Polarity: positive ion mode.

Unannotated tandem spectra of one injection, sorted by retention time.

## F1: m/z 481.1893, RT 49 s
481.189:100 217.103:10 463.176:7 301.136:5

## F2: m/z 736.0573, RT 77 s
644.010:100 622.029:45 131.002:23 645.007:17 377.021:12 115.038:10 623.045:7 112.991:5 149.015:5 602.003:5 641.010:4

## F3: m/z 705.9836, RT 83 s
644.011:100 705.979:31 602.016:17 622.031:8 645.007:7

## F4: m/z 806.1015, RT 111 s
644.010:100 185.079:92 645.016:20 622.024:16 623.043:5 186.082:4

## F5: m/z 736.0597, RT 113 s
644.011:100 622.030:56 131.001:24 645.015:20 115.037:12 149.013:10 623.030:9 377.022:7 602.024:5

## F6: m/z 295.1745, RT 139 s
151.040:100 136.076:27 222.111:16 195.112:9 91.054:7 152.042:7 221.127:7 119.049:5 123.044:4 145.051:4 143.094:4 84.081:4 121.067:3 223.116:3 202.108:3 206.102:3 137.078:3 239.137:2 196.114:2 245.145:2 264.133:2 95.060:2 164.072:2 179.122:2 206.998:2 125.059:2 114.096:2 129.100:2 197.127:1 138.071:1 293.149:1 97.080:1 177.106:1 103.040:1

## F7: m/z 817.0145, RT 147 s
419.004:100 421.001:85 422.998:22 420.007:13 422.004:12 221.019:12 238.985:11 240.982:6 223.016:3 424.001:2 163.016:2 424.999:1 203.008:1 239.988:1

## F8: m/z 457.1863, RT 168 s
457.188:100 365.139:93 343.155:47 366.142:19 271.098:16 294.088:10 344.159:9 137.060:9 115.038:8 367.152:6 293.080:6 177.092:6 272.100:5 414.299:5 322.120:5 145.065:4 239.073:4 151.041:4 279.064:3 138.063:3 180.104:3 295.085:3 350.115:3 455.232:3 307.097:3 185.167:2 202.111:2 415.309:2 323.115:2 166.087:2 147.051:2 148.076:2 345.163:2 143.092:2 105.070:2 368.159:2

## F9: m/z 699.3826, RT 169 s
699.382:100 696.372:8 177.112:7 133.086:7 151.040:5 697.385:5 180.102:4 155.072:4 298.165:3 697.259:3 327.165:3 457.175:3 644.015:3 696.299:3 696.879:3 366.137:3 383.284:3 343.159:3 338.142:3 498.228:3 341.166:3 344.111:3 369.094:3 95.051:3 697.324:3 368.220:2 697.466:2 367.212:2 349.182:2 579.207:2

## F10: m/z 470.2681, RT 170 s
468.310:100 345.183:58 156.078:44 470.267:33 110.072:25 422.306:23 346.187:13 301.156:12 166.089:10 180.104:7 423.307:6 396.181:6 347.188:4 424.319:4 267.122:4 429.089:4 344.179:4 302.161:4 435.107:3 285.164:3 126.091:3 467.251:3 447.095:3 346.131:3 151.039:3 141.069:3 303.176:3 468.227:3 157.081:3 271.148:3 467.293:2 450.296:2 123.122:2 451.302:2 430.095:2 273.163:2

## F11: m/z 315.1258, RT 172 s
133.066:100 123.046:39 145.066:28 107.050:22 105.071:15 149.061:10 134.070:8 165.055:8 279.102:7 264.081:6 161.063:5 121.067:5 146.071:4 233.099:4 137.062:4 159.082:3 103.055:3 189.057:3 261.093:3 190.065:3 251.108:3 175.076:3 280.105:2 203.072:2 209.102:2 135.044:2 282.054:2 297.117:2 130.065:2 115.057:2 106.077:2 247.082:2 277.087:1 108.055:1 124.048:1 191.075:1

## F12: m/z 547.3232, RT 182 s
298.166:100 545.307:59 272.150:47 420.226:42 422.239:40 297.157:33 299.168:26 379.113:25 544.797:25 531.383:22 423.244:17 545.041:16 271.140:15 489.274:13 385.110:13 421.227:12 376.104:11 368.115:10 225.133:10 398.069:10 180.098:9 545.543:9 311.124:9 251.077:8 151.037:8 532.395:8 538.023:8 175.116:7 273.160:7 235.117:7 233.072:7 158.092:6 404.194:6 496.346:6 378.096:6 255.146:5

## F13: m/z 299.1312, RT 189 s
107.050:100 133.066:79 145.066:31 105.071:13 108.054:7 248.082:6 159.082:6 134.070:6 245.098:6 263.109:4 121.066:4 149.062:4 117.072:3 235.113:3 103.056:3 217.103:2 146.070:2 131.050:2 77.040:2 115.056:2 231.083:2 169.069:2 264.114:2 155.062:2 141.073:2 247.081:2 286.051:2 173.062:2 79.056:2 131.087:2 233.100:2 144.058:2 207.082:1 220.090:1 187.079:1 147.083:1

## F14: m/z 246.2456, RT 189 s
246.245:100 228.234:26 182.051:21 88.078:13 134.048:13 106.088:9 102.094:9 70.066:7 244.204:3 229.237:3 140.031:3 165.024:2 103.059:2 151.040:2 159.121:2 184.209:2 107.090:2 122.986:2

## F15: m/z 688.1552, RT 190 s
133.087:100 89.061:63 177.114:54 102.069:30 124.082:22 166.092:22 144.079:20 146.095:16 155.100:13 80.056:12 221.142:12 73.030:12 151.041:9 131.073:9 87.045:9 188.105:8 395.115:8 686.388:7 399.241:7 134.091:7 613.353:6 210.120:6 175.095:6 595.340:5 463.249:5 232.132:5 274.159:5 437.250:4 481.268:4 525.290:4 90.064:4 159.104:4 657.383:4 685.236:4 686.436:4 393.215:4

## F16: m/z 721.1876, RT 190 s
133.088:100 89.061:81 177.115:51 124.083:43 102.069:36 144.079:29 146.096:25 166.093:18 188.105:18 151.042:16 221.142:16 87.045:13 73.030:12 80.056:10 155.101:9 117.093:9 131.073:8 134.091:7 113.062:7 178.118:7 210.119:7 175.095:7 719.666:6 232.132:6 168.108:5 73.067:5 159.105:5 137.065:5 265.166:5 254.148:4 719.407:4 525.293:4 569.322:3

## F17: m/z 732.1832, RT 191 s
133.088:100 89.062:56 124.082:43 177.115:43 379.122:42 102.070:31 151.041:26 166.092:22 87.045:18 144.079:16 188.106:15 146.095:15 375.147:14 221.141:13 155.102:13 117.092:10 73.030:9 210.120:9 80.056:9 232.133:7 380.125:6 730.661:6 90.066:6 168.109:6 730.416:6 131.072:6 254.144:5 134.090:5 622.042:5 137.061:5 159.105:5 265.167:4 153.054:4 375.210:4 113.061:4

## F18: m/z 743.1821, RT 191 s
743.180:100 133.088:94 89.061:66 177.115:44 124.082:34 151.041:22 166.093:21 102.069:21 221.140:19 144.080:17 146.097:15 87.045:14 453.258:13 188.106:11 134.092:11 131.072:11 73.030:11 155.101:10 328.169:9 210.119:8 80.056:7 168.109:7 741.673:7 117.092:6 232.131:5 265.165:5 137.062:4 741.423:4 178.118:4 701.412:4 736.425:4 159.104:4 254.146:4 152.049:4 147.046:4 419.228:3

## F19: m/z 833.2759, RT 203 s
151.038:100 681.226:21 153.054:14 152.041:12 682.228:10 259.096:8 663.220:5 325.103:4 683.241:4 513.185:4 339.119:3 679.221:3 555.159:3 403.119:3 529.182:3 515.176:3 137.057:3 527.163:3 311.089:3 299.092:2 664.220:2 557.181:2 363.118:2 133.086:2 391.112:2 497.150:2 514.194:2 813.245:2 433.134:2 485.150:2 815.261:2 154.055:2 530.188:2 389.102:1 814.249:1 449.117:1

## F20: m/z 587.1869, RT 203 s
151.038:100 283.094:19 255.100:18 407.145:10 152.041:9 133.086:6 584.156:4 89.060:4 284.098:4 223.074:4 195.080:3 256.106:3 558.012:3 240.080:2 227.104:2 408.150:2 389.134:2 166.088:2 362.109:2 146.093:2 137.059:2 196.085:2 585.159:2 177.114:2 102.067:2 73.028:2 463.137:1 233.078:1 224.080:1 231.064:1 257.108:1 153.042:1

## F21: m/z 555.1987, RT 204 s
431.147:100 137.058:68 321.111:68 399.120:38 413.136:34 175.037:28 291.102:27 385.140:24 432.149:20 151.038:18 353.114:16 400.126:15 371.126:15 381.108:15 131.049:14 322.114:14 323.125:14 207.065:11 199.074:11 386.144:11 382.115:11 398.118:11 354.120:11 355.129:10 414.139:10 359.125:9 263.107:9 138.061:9 325.122:8 233.078:8 292.103:8 103.052:8 401.128:8 133.085:8 372.130:7 309.108:7

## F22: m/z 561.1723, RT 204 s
151.039:100 559.324:16 133.085:12 177.111:12 152.041:12 89.060:11 137.058:9 124.080:8 363.125:8 559.200:8 102.067:7 558.381:7 166.088:6 197.125:6 257.078:6 409.168:5 438.242:5 131.048:5 558.188:5 140.067:5 144.071:4

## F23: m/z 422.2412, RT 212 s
240.231:100 130.064:38 168.100:18 295.142:18 241.235:13 180.100:12 151.036:10 257.187:9 157.097:8 114.091:7 405.312:6 239.179:6 159.114:5 133.098:5 126.090:5 145.098:5 131.067:5 173.133:5 385.303:5 387.301:5 255.210:4 299.137:4 173.095:4 169.101:4 219.174:4 147.115:4 383.292:4 109.100:4 171.114:3 239.119:3 242.232:3 419.230:3 161.130:3 215.174:3 131.116:3 161.058:3

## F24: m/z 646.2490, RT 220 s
297.111:100 298.114:18 137.059:17 335.127:17 187.074:16 201.090:13 321.111:11 333.111:11 175.075:7 299.123:7 347.126:6 265.085:5 521.192:5 303.100:5 309.111:5 307.094:4 291.099:4 323.126:4 317.115:4 322.115:4 336.130:4 507.177:3 277.084:3 349.142:3 469.162:3 522.197:3 495.178:3 151.075:2 202.093:2 213.088:2 348.130:2 443.147:2 508.180:2 457.162:2 334.117:2 177.090:2

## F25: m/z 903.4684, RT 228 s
903.466:100 413.263:62 151.038:29 414.268:23 513.352:10 415.279:10 517.295:8 511.166:8 138.057:7 515.288:7 517.359:6 293.081:6 297.108:5 259.096:5 901.285:5 432.304:5 511.351:5 512.312:5 515.337:5 509.277:5

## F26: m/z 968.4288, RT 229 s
822.393:100 823.396:49 968.428:17 396.180:16 824.399:12 465.240:6 413.266:6 821.382:5 397.185:5 147.043:5 151.038:4 613.288:4 820.383:4 670.348:3 825.399:3 466.240:2 410.195:2 467.247:2 816.388:2 577.187:2 703.252:2 575.302:2 704.256:1 297.114:1 578.243:1 817.395:1 309.107:1 824.316:1 579.320:1 468.253:1 614.293:1

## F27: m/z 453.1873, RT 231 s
453.187:100 413.266:10 171.138:9 271.206:6 133.101:6 140.068:5 436.339:4 159.113:4 107.085:4 121.100:3 359.083:3 327.271:3 114.091:3 147.117:3 414.292:3 149.134:3 161.130:3 135.079:3 309.253:3 141.067:3 404.106:3 151.040:3 254.196:3 374.118:3 140.045:2 368.105:2 450.325:2

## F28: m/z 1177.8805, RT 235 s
357.278:100 358.281:26 375.288:23 376.292:7 339.267:6 359.285:4 243.210:1 340.269:1 749.571:1 321.256:1

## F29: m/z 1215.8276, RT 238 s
823.536:100 821.521:73 824.538:42 822.524:40 825.536:14 819.502:7 820.505:7 435.246:7 826.538:3 827.531:3 805.519:3 437.268:2 436.247:2 1215.825:2 274.089:2 828.540:1 431.253:1 1213.805:1 806.535:1

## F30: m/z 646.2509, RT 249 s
297.112:100 187.075:49 201.091:49 333.111:37 335.128:36 137.060:34 321.111:24 299.126:21 347.126:21 175.076:19 521.192:19 298.116:17 307.094:16 303.100:14 317.118:12 323.129:10 349.139:10 277.087:10 265.085:9 151.077:9 334.115:8 522.198:8 309.112:8 469.167:8 348.130:7 507.180:7 291.103:7 489.167:7 336.129:6 202.096:6 177.090:6 361.139:6 644.016:5 345.113:5 213.091:5 322.115:5

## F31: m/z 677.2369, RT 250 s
151.039:100 364.130:94 137.059:75 337.142:58 527.204:52 325.106:41 526.197:30 293.081:27 297.112:27 677.238:26 365.134:24 153.054:21 363.120:18 163.074:15 191.069:15 528.203:15 525.190:15 339.123:14 159.044:13 338.144:12 152.042:11 351.121:11 265.086:11 403.155:11 524.183:11 511.172:10 259.094:10 175.077:9 555.197:9 349.103:8 298.117:8 351.154:8 131.049:7 495.180:7 294.081:7 493.170:7

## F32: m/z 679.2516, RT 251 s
351.157:100 151.038:98 137.059:92 364.130:78 159.042:34 526.197:32 527.203:31 337.143:30 525.188:28 365.136:26 401.135:25 363.121:24 153.054:21 325.108:21 524.182:20 348.147:20 385.130:20 677.231:20 297.110:18 352.160:18 293.080:18 679.245:17 191.069:17 362.114:16 353.201:16 367.120:15 163.075:14 131.049:14 403.146:14 528.208:13 339.121:13 493.160:13 307.094:12 138.063:12 152.043:11 511.172:11

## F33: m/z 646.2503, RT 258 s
297.112:100 335.128:39 201.092:29 137.060:26 321.111:23 298.116:21 187.076:19 333.113:19 291.101:19 521.194:17 349.144:16 357.280:15 299.127:15 175.075:15 309.114:11 307.096:11 303.100:10 347.128:10 336.130:9 323.130:9 358.278:8 265.089:8 522.197:8 188.076:7 292.114:7 317.119:6 305.116:6 277.087:6 202.095:6 279.229:6 491.185:6 324.134:5 507.174:5 177.092:5 251.121:5 282.087:4

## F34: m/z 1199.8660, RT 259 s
415.282:100 416.285:27 807.573:18 808.577:10 433.292:8 417.289:4 809.580:3 434.295:2

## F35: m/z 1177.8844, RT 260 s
357.279:100 358.282:34 375.289:22 785.591:16 786.595:9 339.268:8 376.293:6 359.286:4 767.581:3 393.300:2 787.598:2 340.272:2 768.585:2 243.211:1 195.138:1

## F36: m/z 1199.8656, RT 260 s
415.282:100 416.285:26 807.573:17 413.266:10 808.576:9 433.293:8 417.289:4 414.270:3 809.580:2 434.296:2

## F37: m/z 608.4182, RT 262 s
357.279:100 358.283:34 387.108:31 489.288:22 449.257:22 431.241:21 447.246:15 175.110:12 195.136:10 606.382:10 339.267:10 353.170:9 432.252:9 263.203:9 163.150:9 107.087:9 429.229:9 275.203:8 359.284:8 605.367:8 276.212:8 261.181:7 249.191:7 383.324:7 390.107:7 389.108:6 137.059:6 281.099:6 388.135:6 411.203:6 467.261:6 229.189:5 391.106:5 415.278:5 605.448:5

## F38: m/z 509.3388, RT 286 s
384.254:100 385.258:26 509.339:20 137.059:6 328.194:6 126.092:6 386.258:5 165.090:4 151.077:4 151.038:4 203.105:3 161.131:3 383.248:3 153.057:2 175.074:2 192.049:2 506.378:2 299.127:2 327.159:2 188.084:2 507.326:2 177.166:1 171.081:1 131.049:1 189.089:1 143.085:1 253.088:1 313.141:1 154.058:1 177.127:1

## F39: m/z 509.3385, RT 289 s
384.255:100 385.257:19 509.335:15 383.247:9 223.076:8 449.258:7 329.197:6 121.101:6 215.954:6 328.195:6 507.325:6 203.105:6 189.162:6 507.280:5 207.135:5

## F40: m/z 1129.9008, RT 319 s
359.295:100 360.298:26 341.285:14 323.274:4 342.288:4 361.302:4 195.138:3 263.201:3 249.185:3 149.133:3 169.122:3 209.154:2 223.170:2 177.164:2 163.148:2 245.227:2 191.180:2 237.185:2 699.571:2 277.217:2 735.593:2 135.117:1 753.603:1 205.195:1 181.123:1 324.278:1 235.170:1 137.132:1
